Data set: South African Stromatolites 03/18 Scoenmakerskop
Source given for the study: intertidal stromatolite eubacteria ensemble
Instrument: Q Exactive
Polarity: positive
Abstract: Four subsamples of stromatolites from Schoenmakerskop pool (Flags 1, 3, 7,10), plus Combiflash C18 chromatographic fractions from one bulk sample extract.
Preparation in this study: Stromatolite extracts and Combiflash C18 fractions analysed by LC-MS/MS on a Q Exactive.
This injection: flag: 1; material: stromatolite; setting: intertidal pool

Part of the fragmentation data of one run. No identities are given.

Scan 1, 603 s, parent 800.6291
184.0736 <100> 713.5707 <58>
800.6357 <35> 86.0967 <13>
726.6000 <13> 125.0000 <6>
195.0031 <4> 431.3146 <4>
113.0598 <3> 417.2964 <3>

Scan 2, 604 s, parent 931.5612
565.2464 <100> 653.2620 <54>
566.2545 <48> 535.2357 <36>
595.2570 <35> 873.5616 <22>
621.2339 <16> 593.2404 <13>
493.2226 <10> 91.9061 <10>
561.2172 <7> 594.2416 <7>
541.1324 <6> 507.2372 <5>

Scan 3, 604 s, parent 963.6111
541.2220 <100> 963.6066 <78>
659.3589 <16> 895.5316 <15>
563.2061 <14> 91.9046 <11>
653.2596 <9> 707.3621 <8>
594.9611 <7> 621.2100 <7>
91.0389 <7> 246.9339 <6>
405.1403 <6> 503.0786 <6>

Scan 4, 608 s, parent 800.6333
184.0735 <100> 713.5701 <39>
800.6390 <20> 86.0967 <8>
313.2734 <7> 726.5942 <6>
124.9999 <5> 113.0600 <4>
431.3142 <3>

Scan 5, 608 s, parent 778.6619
778.6583 <100> 236.1497 <81>
500.3950 <26> 514.4111 <23>
496.4011 <13> 144.1021 <12>
482.3840 <9> 184.0740 <6>
162.1126 <4> 91.9045 <3>

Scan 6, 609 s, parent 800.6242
184.0736 <100> 713.5719 <30>
800.6359 <23> 313.2737 <20>
86.0967 <9> 726.6019 <7>
259.2056 <4> 124.9999 <4>
95.0856 <3>

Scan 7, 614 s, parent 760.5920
184.0736 <100> 86.0967 <11>
673.5378 <10> 236.1499 <9>
124.9998 <4>

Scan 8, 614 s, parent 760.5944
184.0736 <100> 760.6057 <22>
86.0968 <12> 673.5397 <11>
236.1495 <7> 125.0000 <4>

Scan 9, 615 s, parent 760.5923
184.0735 <100> 86.0966 <11>
673.5391 <8> 236.1494 <8>
125.0001 <5> 500.3970 <3>

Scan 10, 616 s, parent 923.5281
645.2333 <100> 923.5316 <42>
595.1977 <22> 551.2021 <13>
569.2163 <7> 627.2206 <6>
601.2440 <5> 91.9046 <4>

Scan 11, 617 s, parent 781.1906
781.1885 <100> 236.1504 <10>
91.0577 <8> 301.0612 <4>
357.0691 <4> 361.0287 <3>
300.0635 <3> 286.0092 <3>
358.0687 <3> 287.0084 <3>
514.4111 <3> 362.0291 <2>
299.0644 <2> 359.0663 <2>

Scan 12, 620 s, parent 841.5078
773.5181 <100> 497.3086 <20>
615.4961 <11> 517.2796 <8>
313.2756 <3>

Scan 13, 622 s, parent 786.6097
184.0736 <100> 699.5552 <11>
86.0965 <11> 125.0003 <4>

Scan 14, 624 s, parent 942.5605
664.2477 <100> 663.2432 <43>
620.2556 <33> 555.1949 <25>
661.3652 <20> 570.2236 <16>
619.2554 <16> 569.2177 <16>
614.2093 <14> 662.3652 <11>
526.1957 <11> 613.2115 <10>
685.3651 <10> 554.1944 <10>

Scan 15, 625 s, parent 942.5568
664.2465 <100> 663.2413 <54>
620.2544 <45> 555.1982 <30>
614.2086 <24> 570.2203 <24>
554.1918 <24> 619.2541 <20>
646.2391 <18> 660.3680 <17>
527.2024 <17> 588.2299 <17>
569.2183 <15> 661.3653 <14>

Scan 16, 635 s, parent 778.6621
778.6548 <100> 236.1496 <85>
514.4113 <29> 500.3944 <27>
144.1019 <16> 482.3850 <16>
496.3999 <14> 397.0724 <3>
726.5699 <3> 81.0702 <3>
732.9734 <3> 95.0857 <3>
498.3097 <3> 699.2108 <3>

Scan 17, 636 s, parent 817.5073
749.5168 <100> 497.3094 <14>
696.5616 <13> 493.2765 <9>
140.0685 <8> 387.9105 <5>
245.7333 <4> 163.8544 <4>
241.9915 <4> 251.8982 <3>
102.0701 <3> 167.8707 <3>

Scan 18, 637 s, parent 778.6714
236.1497 <100> 500.3961 <38>
514.4116 <28> 482.3881 <16>
496.4002 <15> 497.2990 <12>
144.1023 <11> 496.2974 <8>
162.1123 <5> 523.3128 <5>
95.0857 <5> 200.1279 <4>
498.2986 <4> 524.3165 <4>

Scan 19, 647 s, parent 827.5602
827.5615 <100> 547.3219 <12>
521.3108 <12> 91.9030 <7>
519.2919 <6> 549.3344 <5>
577.0601 <4> 513.8632 <4>
142.0223 <4>

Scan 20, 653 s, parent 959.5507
545.2168 <100> 649.2277 <77>
959.5488 <51> 681.2557 <34>
563.2272 <16> 605.2380 <15>
523.2309 <12> 91.9043 <11>
599.2474 <11> 502.1997 <10>
567.2265 <8> 589.2097 <7>
607.2123 <7> 527.2016 <6>

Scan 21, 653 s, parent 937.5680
617.2615 <100> 895.5598 <19>
529.2451 <14> 557.2397 <14>
585.2383 <12> 589.2672 <7>
297.1603 <4> 91.9052 <4>
601.2277 <3>

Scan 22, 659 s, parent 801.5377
801.5391 <100> 714.5707 <22>
545.3089 <19> 497.3061 <13>
727.5976 <6> 85.0284 <4>
184.0722 <4> 372.0221 <4>
550.1598 <3> 607.1843 <3>
520.9413 <3>

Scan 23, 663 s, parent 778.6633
778.6647 <100> 236.1496 <74>
500.3952 <24> 514.4081 <21>
482.3834 <13> 144.1026 <13>
496.4014 <12> 496.2936 <3>
95.0860 <3> 97.1014 <3>
136.0867 <3> 162.1130 <3>
411.4982 <3> 396.0096 <3>

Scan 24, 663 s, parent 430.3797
430.3806 <100> 165.0913 <84>
164.0834 <38> 205.1227 <11>
90.9767 <6> 166.0953 <4>
226.9522 <4> 352.1477 <4>
279.8116 <4> 136.0885 <3>
79.0119 <3> 275.0705 <3>
265.0248 <3> 132.8833 <3>

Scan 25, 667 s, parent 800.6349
713.5699 <100> 800.6378 <58>
726.6050 <20> 113.0597 <8>
184.0737 <8> 431.3149 <7>
91.9051 <6> 417.2981 <5>
85.0284 <4> 430.3305 <3>

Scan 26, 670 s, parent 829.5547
829.5620 <100> 551.2274 <22>
505.2224 <19> 535.2734 <18>
461.2353 <14> 517.2589 <9>
523.2318 <5> 91.9058 <5>
447.2219 <5> 346.1475 <4>
202.2186 <3>

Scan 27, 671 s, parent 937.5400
551.2056 <100> 659.2471 <61>
937.5457 <25> 627.2195 <20>
91.9032 <6> 578.5187 <6>
595.1891 <6> 567.1890 <5>
432.8496 <5> 314.2801 <4>
572.5899 <4> 825.5551 <4>
539.2393 <4> 273.0912 <4>

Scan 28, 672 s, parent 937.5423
551.2056 <100> 659.2479 <55>
937.5437 <30> 627.2205 <18>
595.1972 <5>

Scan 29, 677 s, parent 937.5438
551.2057 <100> 659.2487 <43>
937.5416 <22> 627.2216 <18>
569.1456 <4> 614.9897 <3>
278.3223 <3> 547.8087 <3>

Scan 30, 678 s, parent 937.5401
551.2075 <100> 659.2487 <57>
937.5413 <33> 627.2233 <18>
91.9036 <10> 483.4381 <5>
109.1016 <4> 685.0179 <4>
438.9909 <4> 176.0488 <4>
126.1287 <4>

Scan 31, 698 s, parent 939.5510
629.2310 <100> 556.1954 <63>
907.5292 <18> 661.2595 <17>
553.2235 <11> 91.9041 <10>
587.2211 <9> 585.2441 <8>
256.8206 <7>

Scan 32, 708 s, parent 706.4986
495.2660 <100> 607.3915 <52>
551.3290 <49> 439.2044 <48>
663.4538 <38> 383.1408 <26>
619.5642 <19> 632.5957 <9>
327.0788 <8>

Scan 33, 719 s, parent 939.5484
629.2288 <100> 556.1945 <90>
602.2313 <64> 601.2308 <51>
526.2162 <26> 525.2161 <17>
661.2565 <15> 497.1806 <15>
555.1877 <13> 939.5460 <11>
587.2185 <11> 514.1808 <10>
470.1953 <8> 553.2209 <7>

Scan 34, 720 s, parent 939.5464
602.2330 <100> 629.2263 <83>
601.2302 <59> 556.1942 <55>
526.2156 <28> 525.2141 <26>
555.1848 <12> 543.2244 <12>
661.2576 <12> 513.1785 <10>
880.5260 <10> 574.2419 <9>
514.1807 <8> 587.2166 <7>

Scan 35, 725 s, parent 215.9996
87.9772 <100> 173.9888 <64>
123.0806 <4>

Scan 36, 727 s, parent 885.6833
885.6774 <100> 607.2556 <26>
547.2343 <26> 490.2375 <5>
675.1912 <4> 757.9672 <4>
726.3295 <4> 103.0274 <4>
180.1658 <3> 78.9352 <3>

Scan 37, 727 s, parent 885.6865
885.6772 <100> 547.2346 <44>
607.2575 <35> 269.0798 <5>
519.8240 <5> 81.0483 <4>

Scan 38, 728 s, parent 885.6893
885.6821 <100> 547.2349 <37>
607.2559 <36> 475.2137 <4>
542.2018 <4> 433.0621 <4>
501.2281 <4> 811.3453 <4>
730.9464 <3> 873.4174 <3>
551.2186 <3> 606.8437 <3>

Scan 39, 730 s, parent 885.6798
885.6819 <100> 547.2346 <46>
607.2569 <35> 606.2515 <5>
525.1273 <3> 228.8843 <3>
227.2086 <3> 475.2099 <3>
607.3464 <3> 345.0922 <3>
131.9395 <2>

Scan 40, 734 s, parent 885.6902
885.6873 <100> 547.2346 <43>
607.2562 <29> 548.2438 <5>
606.2484 <3> 271.7184 <3>
503.3856 <3> 82.9980 <3>
96.8840 <3>

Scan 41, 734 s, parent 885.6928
547.2335 <100> 607.2558 <77>
606.2457 <19> 548.2438 <18>
501.2283 <13> 502.2409 <10>
474.2399 <9> 475.2081 <9>
515.8719 <7>

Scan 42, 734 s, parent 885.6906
547.2348 <100> 607.2551 <84>
548.2441 <16> 501.2279 <10>
606.2481 <10> 446.2485 <8>
475.2141 <8> 274.7696 <6>
406.1601 <6> 76.9410 <6>

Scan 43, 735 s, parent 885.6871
885.6816 <100> 547.2339 <24>
607.2546 <21> 548.2463 <6>
501.2351 <5> 91.9018 <5>
606.2499 <4> 91.9078 <4>
502.2407 <3> 503.2384 <2>
84.9894 <2> 148.9718 <2>
81.0704 <2>

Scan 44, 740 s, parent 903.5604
625.2665 <100> 538.2578 <82>
537.2502 <80> 565.2458 <72>
503.2443 <67> 903.5571 <55>
521.2546 <36> 885.5586 <30>
607.2574 <27> 581.2732 <23>
465.2287 <16> 493.2601 <15>
547.2356 <14> 624.2572 <11>

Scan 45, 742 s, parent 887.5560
591.2607 <100> 531.2395 <51>
609.2715 <32> 559.2340 <21>
515.2455 <17> 503.2450 <15>
485.2324 <12> 549.2530 <9>
608.2628 <9> 475.2063 <6>
548.2410 <5> 521.2539 <4>
869.5538 <4> 541.2239 <4>

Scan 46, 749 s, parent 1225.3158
91.0575 <100> 355.0703 <50>
357.0687 <45> 299.0621 <44>
361.0279 <43> 356.0713 <43>
301.0595 <40> 285.0097 <37>
359.0273 <35> 1225.3135 <32>
360.0293 <30> 300.0623 <29>
287.0082 <29> 286.0103 <24>

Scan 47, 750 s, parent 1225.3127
91.0575 <100> 356.0708 <41>
357.0692 <39> 361.0270 <39>
299.0612 <37> 285.0097 <35>
355.0703 <34> 359.0291 <33>
301.0603 <30> 167.0554 <28>
360.0286 <26> 300.0625 <25>
1225.2986 <24> 358.0675 <21>

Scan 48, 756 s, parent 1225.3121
91.0575 <100> 299.0617 <40>
1225.3032 <39> 285.0094 <36>
357.0691 <34> 361.0260 <33>
355.0703 <33> 356.0705 <31>
300.0623 <30> 359.0283 <29>
301.0616 <27> 287.0084 <27>
360.0305 <27> 358.0694 <26>

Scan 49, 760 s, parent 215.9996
87.9771 <100> 173.9888 <58>
175.0349 <5> 121.1011 <3>
123.0804 <3>

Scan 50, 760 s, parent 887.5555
591.2607 <100> 531.2394 <54>
609.2708 <33> 539.2413 <22>
559.2335 <20> 503.2447 <16>
515.2421 <14> 485.2363 <13>
549.2535 <12> 608.2639 <11>
869.5555 <5> 548.2391 <5>
459.2151 <4> 521.2568 <3>

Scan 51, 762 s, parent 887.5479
591.2609 <100> 531.2393 <50>
609.2687 <26> 559.2329 <22>
515.2423 <16> 503.2407 <15>
539.2429 <12> 608.2641 <11>
549.2504 <9> 485.2342 <9>
475.2144 <8> 521.2521 <5>
869.5593 <4> 359.9098 <4>

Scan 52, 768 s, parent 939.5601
573.2478 <100> 939.5609 <79>
629.2359 <73> 661.2631 <50>
557.2521 <33> 501.2261 <33>
556.1960 <17> 497.2359 <13>
574.2584 <13> 515.2408 <13>
601.2432 <8> 525.2285 <7>
567.2372 <6> 529.2588 <6>

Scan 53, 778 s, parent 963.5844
621.2353 <100> 533.2178 <17>
653.2568 <12> 516.2169 <12>
593.2394 <10> 549.2436 <8>
561.2090 <8> 515.2133 <6>
489.2300 <6> 97.1013 <6>
644.5545 <5> 712.5743 <5>
83.0858 <4> 690.5239 <4>

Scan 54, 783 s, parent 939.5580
629.2337 <100> 573.2479 <100>
939.5585 <81> 661.2634 <57>
556.1949 <50> 557.2529 <34>
501.2263 <31> 515.2406 <16>
569.2137 <12> 497.2330 <10>
601.2448 <10> 91.9051 <10>
597.2090 <9> 574.2560 <8>

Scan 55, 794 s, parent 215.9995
87.9772 <100> 173.9887 <68>
123.0804 <5> 175.0346 <4>

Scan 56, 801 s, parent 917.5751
621.2724 <100> 561.2505 <39>
639.2800 <37> 589.2476 <31>
623.2511 <20> 899.5760 <15>
500.2206 <13> 551.2663 <11>
519.2380 <10> 91.9024 <10>
533.2496 <9> 515.2451 <9>
545.2519 <8> 530.2358 <8>

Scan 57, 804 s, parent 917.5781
621.2714 <100> 561.2504 <33>
639.2824 <30> 589.2459 <30>
899.5658 <18> 623.2512 <17>
545.2510 <9> 917.5651 <9>
530.2301 <8> 500.2215 <8>
519.2407 <7> 533.2537 <6>
574.2198 <6> 638.2726 <6>

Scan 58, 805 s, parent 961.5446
539.2418 <100> 893.5531 <15>
561.2249 <14> 510.2013 <6>
615.2556 <4> 619.2314 <4>
915.5326 <4> 560.2176 <3>

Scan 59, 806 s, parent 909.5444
631.2520 <100> 909.5458 <72>
581.2166 <48> 555.2217 <28>
537.2294 <21> 587.2632 <14>
572.2375 <8> 613.2445 <8>
91.9055 <7> 571.2332 <4>
372.8799 <4> 511.2470 <3>
217.9116 <3>

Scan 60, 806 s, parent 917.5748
621.2714 <100> 639.2814 <38>
561.2512 <35> 589.2461 <31>
623.2526 <19> 899.5692 <16>
545.2570 <13> 500.2206 <10>
530.2315 <10> 917.5811 <7>
638.2705 <6> 519.2390 <5>
546.2260 <5> 563.2278 <5>
